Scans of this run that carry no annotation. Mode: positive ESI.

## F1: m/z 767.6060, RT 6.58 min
mz = np.array([117.0881,133.0826,155.1089,175.1285,233.1744,307.2649,371.2225,726.9210,750.5864,764.6612,765.0191,765.5203,765.5753,767.6043])
int = np.array([6,9,6,6,7,8,7,7,6,8,10,8,9,100])

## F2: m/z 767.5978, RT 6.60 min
mz = np.array([117.0849,171.1374,178.9864,227.2013,236.1778,307.2632,310.2858,388.1956,507.3378,748.5887,764.5636,765.5052,765.5770,767.6010])
int = np.array([7,9,7,14,5,8,6,8,7,6,9,11,22,100])

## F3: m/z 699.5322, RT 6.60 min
mz = np.array([101.0916,117.0858,159.1390,175.1376,217.1726,233.1792,291.2125,302.2138,307.2629,337.1014,411.3633,697.1190,697.5447,699.5365])
int = np.array([13,12,14,12,11,7,6,6,7,8,9,6,11,100])

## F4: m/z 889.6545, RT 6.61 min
mz = np.array([101.0915,124.0805,143.1064,177.1165,229.0617,233.1767,323.2526,337.1382,394.3420,437.2984,655.2397,835.8552,886.6060,889.6599])
int = np.array([5,5,5,8,6,6,11,5,5,5,6,5,10,100])

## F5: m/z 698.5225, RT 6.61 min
mz = np.array([87.0771,101.0912,117.0889,159.1325,174.1250,175.1042,175.1315,178.1240,217.1764,233.1751,243.1733,260.1190,523.5042,695.5558])
int = np.array([29,100,72,99,27,32,35,34,45,66,23,23,24,39])

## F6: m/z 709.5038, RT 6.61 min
mz = np.array([89.0542,101.0930,159.1378,175.1307,178.1288,207.1511,217.1795,233.1770,275.2167,283.2645,365.1340,366.1388,707.4898,707.5384])
int = np.array([19,31,42,11,15,14,22,10,12,13,100,27,14,23])

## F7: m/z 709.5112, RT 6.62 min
mz = np.array([101.0940,159.1365,207.1464,207.2212,217.1791,233.1814,236.1663,365.1404,366.1447,373.2606,521.3860,666.4216,707.4922,707.5403])
int = np.array([10,37,31,7,21,8,16,100,12,9,8,9,19,11])

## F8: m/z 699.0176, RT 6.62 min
mz = np.array([81.0246,87.0797,101.0936,117.0866,159.1372,160.1392,161.1140,176.1343,222.1424,233.1746,234.1783,237.1400,321.3077,335.2065])
int = np.array([15,20,63,100,94,20,24,18,17,55,16,17,18,17])

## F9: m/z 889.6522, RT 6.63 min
mz = np.array([161.1238,185.1124,209.0769,233.1788,267.0038,395.1997,416.1264,622.0285,713.0064,844.0684,885.7141,886.6561,887.6162,889.6531])
int = np.array([4,4,4,7,4,4,4,5,4,4,5,6,5,100])

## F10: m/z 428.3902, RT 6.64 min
mz = np.array([95.0801,97.0977,107.0817,121.0994,133.0989,147.1187,149.1306,189.1636,203.1793,243.2063,292.2655,346.3180,360.3242,428.3891])
int = np.array([12,4,4,5,7,6,7,5,4,4,5,4,5,100])

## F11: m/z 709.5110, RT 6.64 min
mz = np.array([81.0260,101.0923,117.0884,159.1017,159.1361,160.1485,175.1297,207.1486,217.1771,236.1693,265.1918,365.1360,366.1452,707.4911])
int = np.array([16,12,20,10,62,16,13,35,53,20,29,100,14,28])

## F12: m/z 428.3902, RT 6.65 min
mz = np.array([81.0465,124.1171,140.1429,165.0777,176.9822,178.1226,189.1627,203.1808,219.2092,220.1779,233.2259,304.2698,319.2901,428.3914])
int = np.array([10,10,10,20,11,10,10,10,17,11,10,14,10,100])

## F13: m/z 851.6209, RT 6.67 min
mz = np.array([108.0823,115.0727,117.0868,175.1318,204.1505,233.1716,262.1775,262.2027,291.2165,320.2372,358.2704,367.2726,847.6224,848.6511])
int = np.array([35,26,100,62,19,36,20,25,38,30,18,20,27,23])

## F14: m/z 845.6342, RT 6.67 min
mz = np.array([87.0390,117.0809,153.0230,157.1190,166.1276,217.1690,227.2029,233.1799,307.2664,557.1545,842.5637,842.6685,843.6096,845.6312])
int = np.array([6,4,5,6,9,5,7,9,4,4,9,7,13,100])

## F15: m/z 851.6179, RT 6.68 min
mz = np.array([99.0765,101.0912,108.0840,115.0733,117.0877,157.1204,166.1271,175.1314,233.1755,262.1966,291.2163,349.2596,407.2982,847.6343])
int = np.array([58,33,56,53,94,30,50,100,89,47,65,34,30,45])

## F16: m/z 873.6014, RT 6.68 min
mz = np.array([157.1162,161.1148,179.0653,215.1618,233.1753,274.2148,388.2623,563.3688,622.4164,737.5105,869.6421,871.1181,871.6245,873.5978])
int = np.array([3,3,3,4,8,3,4,4,4,3,3,10,8,100])

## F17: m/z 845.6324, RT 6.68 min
mz = np.array([99.0784,108.0844,175.1259,233.1742,244.1759,263.2461,315.2546,409.2676,441.3110,473.2996,645.4559,841.6819,843.0872,845.6306])
int = np.array([7,6,10,6,4,3,3,3,3,3,3,4,4,100])

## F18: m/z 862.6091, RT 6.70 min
mz = np.array([99.0763,117.0882,175.1324,186.1232,233.1757,244.1681,273.1894,302.2062,331.2312,331.7314,621.4180,679.4611,795.5522,859.0825])
int = np.array([54,68,78,100,47,69,45,67,50,45,44,60,50,61])

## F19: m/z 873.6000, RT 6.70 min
mz = np.array([87.0405,117.0891,157.1160,175.1307,177.1169,273.1861,447.2875,621.4299,622.4211,795.5303,870.6887,871.1409,871.6387,873.6015])
int = np.array([3,3,3,4,3,4,5,3,3,3,3,7,11,100])

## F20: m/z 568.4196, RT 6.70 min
mz = np.array([87.0403,99.0773,108.0826,115.0717,117.0868,137.1041,175.1318,233.1750,281.2971,282.2796,299.3101,310.3166,327.3364,566.4463])
int = np.array([43,41,91,21,77,54,100,19,21,21,24,25,20,20])

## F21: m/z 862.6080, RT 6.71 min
mz = np.array([115.0711,117.0890,175.1315,186.1228,215.1435,233.1741,244.1644,273.1873,302.2084,360.2488,447.2943,505.3384,621.4156,679.4592])
int = np.array([43,73,77,55,73,56,100,52,61,53,57,63,45,61])

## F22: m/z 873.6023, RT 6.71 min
mz = np.array([102.0931,159.1377,175.1333,177.1163,178.1266,447.2890,679.4819,737.5075,738.4984,869.2342,870.6927,871.1154,871.6259,873.6005])
int = np.array([2,3,3,3,2,2,2,3,2,3,3,5,15,100])

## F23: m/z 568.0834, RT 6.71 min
mz = np.array([87.0420,101.0926,108.0833,115.0693,117.0869,137.1061,166.1252,175.1313,233.1732,282.2757,291.2182,310.3115,411.3616,483.3558])
int = np.array([29,33,100,28,84,31,52,73,23,21,27,29,32,19])

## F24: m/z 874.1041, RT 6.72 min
mz = np.array([206.1369,217.1832,273.1858,294.7127,505.3298,563.3681,564.3793,870.6893,871.1277,871.6342,872.0599,872.1169,872.5961,874.1035])
int = np.array([2,3,2,2,3,2,3,3,13,15,2,6,14,100])

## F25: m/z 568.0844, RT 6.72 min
mz = np.array([87.0383,108.0844,115.0749,117.0878,137.1047,157.1128,166.1329,175.1314,233.1736,310.3087,367.2759,411.3630,565.5685,566.5722])
int = np.array([21,31,18,100,60,15,34,69,28,21,18,77,20,24])

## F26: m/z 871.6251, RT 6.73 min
mz = np.array([101.0941,117.0879,157.1036,175.1309,215.1417,331.2261,389.2617,619.4011,621.4103,737.4846,795.5521,796.5139,869.6608,871.6279])
int = np.array([34,54,28,28,49,51,34,45,28,32,40,30,39,100])

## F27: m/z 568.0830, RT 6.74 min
mz = np.array([87.0409,99.0776,108.0815,115.0752,117.0891,137.1035,166.1270,175.1313,233.1727,234.1767,310.3123,411.3626,412.3650,565.5692])
int = np.array([18,20,100,22,67,57,40,75,28,19,20,85,26,31])

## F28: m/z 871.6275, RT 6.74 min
mz = np.array([117.0883,175.1371,186.1236,217.1792,233.1750,244.1680,360.2552,505.3304,621.4101,737.5021,795.5355,869.6126,869.6491,871.6265])
int = np.array([29,35,27,30,19,31,24,35,32,33,21,29,24,100])

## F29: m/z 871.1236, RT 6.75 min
mz = np.array([117.0883,159.1356,215.1539,217.1801,302.2042,331.2006,447.2953,448.2954,621.4036,737.4912,795.5432,867.5872,868.6603,871.1314])
int = np.array([47,100,27,35,40,35,29,31,54,39,41,33,26,75])

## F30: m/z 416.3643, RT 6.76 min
mz = np.array([147.1119,150.0657,151.0722,152.0806,165.0845,177.0914,178.0928,191.1056,192.1049,205.1346,206.1288,226.9823,249.9522,416.3667])
int = np.array([3,8,33,4,3,14,3,5,4,3,3,4,3,100])

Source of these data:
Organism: Homo sapiens
Mass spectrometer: maXis
Clinical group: healthy
Material: skin
Dataset: DrugMetabolism
Keywords: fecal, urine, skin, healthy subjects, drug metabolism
